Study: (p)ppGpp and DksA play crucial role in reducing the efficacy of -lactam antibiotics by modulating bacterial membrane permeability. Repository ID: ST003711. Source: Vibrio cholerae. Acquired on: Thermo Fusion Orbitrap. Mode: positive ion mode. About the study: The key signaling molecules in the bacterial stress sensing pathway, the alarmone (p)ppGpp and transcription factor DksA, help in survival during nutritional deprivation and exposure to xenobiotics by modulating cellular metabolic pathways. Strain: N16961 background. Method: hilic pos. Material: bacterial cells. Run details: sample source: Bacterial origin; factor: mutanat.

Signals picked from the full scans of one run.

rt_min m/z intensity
6.62 426.8972 5.2e3
6.62 377.2631 5.0e3
6.62 409.2717 5.0e3
6.62 307.1904 4.8e3
6.62 560.6480 4.8e3
6.62 272.8641 4.6e3
6.65 203.2230 6.6e4
6.65 215.2231 2.2e4
6.65 368.7875 2.1e4
6.65 468.7435 1.8e4
6.65 235.1540 1.8e4
6.65 390.7693 9.2e3
6.65 282.2217 8.6e3
6.65 131.0815 7.6e3
6.65 352.8135 7.0e3
6.65 526.7024 6.3e3
6.65 544.6737 5.9e3
6.65 334.8088 5.6e3
6.65 112.0870 4.9e3
6.65 370.7667 4.7e3
6.68 214.8499 2.0e4
6.68 202.1550 1.8e4
6.68 422.7173 1.3e4
6.68 408.7410 1.1e4
6.68 322.7611 1.1e4
6.68 320.2877 9.9e3
6.68 174.1278 9.8e3
6.68 194.1468 9.2e3
6.68 464.7020 6.6e3
6.68 498.6473 6.4e3
6.68 416.9153 6.3e3
6.68 99.0806 6.1e3
6.68 115.0755 5.1e3
6.68 180.1594 4.6e3
6.71 543.1323 3.8e4
6.71 487.1659 1.2e4
6.71 527.1584 1.2e4
6.71 545.3224 8.6e3
6.71 482.6734 6.8e3
6.71 255.2431 5.5e3
